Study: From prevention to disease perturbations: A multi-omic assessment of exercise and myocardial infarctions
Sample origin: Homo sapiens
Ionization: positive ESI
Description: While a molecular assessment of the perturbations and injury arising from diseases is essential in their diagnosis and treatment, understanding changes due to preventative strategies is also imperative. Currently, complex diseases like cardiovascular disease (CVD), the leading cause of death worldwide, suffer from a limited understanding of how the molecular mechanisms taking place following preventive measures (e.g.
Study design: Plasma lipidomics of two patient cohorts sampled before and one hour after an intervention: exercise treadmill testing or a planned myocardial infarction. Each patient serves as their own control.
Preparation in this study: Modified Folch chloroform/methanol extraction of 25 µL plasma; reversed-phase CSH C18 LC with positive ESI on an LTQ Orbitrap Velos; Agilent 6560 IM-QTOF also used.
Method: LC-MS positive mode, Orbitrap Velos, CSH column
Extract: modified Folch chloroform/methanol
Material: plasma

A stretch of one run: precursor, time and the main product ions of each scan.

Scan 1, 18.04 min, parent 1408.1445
Peak m/z|I(rel) %
703.699|100
704.550|93
887.586|72
886.680|53
705.467|19
888.505|19

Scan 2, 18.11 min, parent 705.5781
Peak m/z|I(rel) %
184.107|100
185.047|20
686.594|15

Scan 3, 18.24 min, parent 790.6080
Peak m/z|I(rel) %
184.045|100
732.568|29
610.562|12
524.395|9
262.210|7
649.545|7
628.533|6
731.613|4

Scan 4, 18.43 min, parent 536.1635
Peak m/z|I(rel) %
281.051|100
299.062|41
415.037|37
149.045|35
147.066|22
326.966|17
341.018|16
221.085|14
344.977|12
223.064|9
359.029|6

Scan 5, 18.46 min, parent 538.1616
Peak m/z|I(rel) %
283.048|100
281.051|89
149.045|58
417.035|51
282.051|45
301.059|43
147.066|39
299.061|34
328.963|26
343.015|22
151.041|18
300.062|18
346.974|16
221.084|13
341.017|11
327.966|10
326.964|10
223.065|10
149.062|9
416.037|9
361.025|8
415.037|8

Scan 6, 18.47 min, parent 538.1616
Peak m/z|I(rel) %
521.120|100
505.106|48
520.238|30
283.040|14
281.034|12
504.191|12
282.064|7

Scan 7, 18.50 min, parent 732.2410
Peak m/z|I(rel) %
683.191|100
184.023|85
682.330|24
237.051|10
185.066|6
713.659|5
239.057|5

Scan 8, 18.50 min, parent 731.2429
Peak m/z|I(rel) %
682.191|100
184.070|77
681.338|26
237.070|13
185.064|12
712.584|12
238.078|5

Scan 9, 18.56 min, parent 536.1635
Peak m/z|I(rel) %
281.051|100
299.062|39
149.045|35
415.037|27
147.066|22
326.966|18
341.018|15
344.977|14
221.084|12
223.064|8
359.029|6

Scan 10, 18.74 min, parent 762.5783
Peak m/z|I(rel) %
184.073|100
185.077|39
186.078|34
187.081|5
125.000|4

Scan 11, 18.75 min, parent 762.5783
Peak m/z|I(rel) %
184.060|100
185.067|50
186.044|46
187.070|9

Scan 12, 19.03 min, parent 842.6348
Peak m/z|I(rel) %
659.500|100
184.073|42
146.982|36
637.519|18
783.494|14

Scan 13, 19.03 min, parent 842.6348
Peak m/z|I(rel) %
783.477|100
784.583|23
659.521|16

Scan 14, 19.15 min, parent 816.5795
Peak m/z|I(rel) %
184.032|100
550.323|16
756.509|12
757.512|9

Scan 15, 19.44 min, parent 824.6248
Peak m/z|I(rel) %
765.555|100
766.616|73
184.153|23
764.826|18
544.424|10
641.623|8
198.101|4
792.834|4

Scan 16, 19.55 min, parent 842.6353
Peak m/z|I(rel) %
784.545|100
783.496|45
458.357|35
701.529|10
184.063|8
782.586|6
810.698|6
659.514|5
385.202|5
824.379|4

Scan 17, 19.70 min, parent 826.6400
Peak m/z|I(rel) %
768.578|100
767.462|85
184.151|70
808.702|11
766.435|11
790.619|11
797.407|8
643.549|7
764.542|7
462.376|7
500.501|6
464.307|6
802.032|6
547.354|5
702.924|5
674.467|5
794.602|4
185.174|4
785.042|4
309.276|4
641.583|4

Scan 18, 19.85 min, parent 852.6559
Peak m/z|I(rel) %
794.631|100
793.507|71
834.589|38
816.647|16
490.356|12
817.762|12
792.568|11
184.122|10
791.650|9
478.313|8
243.891|7
821.280|6
536.234|6
600.395|5
766.523|5
735.532|5
734.567|5
546.378|5
464.403|4
674.384|4
803.052|4

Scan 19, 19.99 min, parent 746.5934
Peak m/z|I(rel) %
184.063|100
184.987|17
703.473|15

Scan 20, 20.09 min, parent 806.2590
Peak m/z|I(rel) %
237.079|100
238.080|28
239.076|26
184.073|8
311.098|6

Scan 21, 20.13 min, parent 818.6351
Peak m/z|I(rel) %
760.677|100
184.000|19
759.547|12

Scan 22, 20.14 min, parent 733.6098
Peak m/z|I(rel) %
184.076|100
185.052|18
714.657|15

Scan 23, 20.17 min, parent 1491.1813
Peak m/z|I(rel) %
943.667|100
760.626|84
731.612|54
774.652|9
761.534|4

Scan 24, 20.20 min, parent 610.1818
Peak m/z|I(rel) %
355.070|100
221.085|38
281.051|26
266.999|18
400.985|17
285.010|17
356.070|16
149.045|13
415.037|11
299.062|10
147.066|8
239.095|7

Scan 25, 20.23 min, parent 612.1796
Peak m/z|I(rel) %
357.067|100
355.070|62
356.070|41
221.084|38
281.051|22
402.982|20
149.045|17
283.048|15
266.999|15
285.009|15
223.080|14
417.035|14
147.065|11
222.085|11
287.007|11
268.996|11
282.051|10
299.061|8
239.095|7
301.059|7
267.999|6
286.009|6

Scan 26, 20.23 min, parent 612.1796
Peak m/z|I(rel) %
357.049|100
355.065|55
356.112|37
579.075|8
373.137|6
595.040|4
283.030|4

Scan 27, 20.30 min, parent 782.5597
Peak m/z|I(rel) %
184.073|100
146.982|72
599.500|61
577.518|39
723.493|20
782.565|7

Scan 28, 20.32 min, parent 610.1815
Peak m/z|I(rel) %
355.070|100
221.084|34
281.051|23
266.999|17
400.985|17
285.009|15
149.045|12
415.037|10
299.062|9
147.066|7
239.095|7

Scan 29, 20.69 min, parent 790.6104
Peak m/z|I(rel) %
184.023|100
185.051|48
186.050|45
187.038|9

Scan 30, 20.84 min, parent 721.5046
Peak m/z|I(rel) %
184.082|100
663.471|55
280.317|28
185.202|22
598.842|16
281.338|15
485.836|14
580.624|14
569.458|7
282.083|7
435.321|6
665.521|5
678.438|5
622.772|5
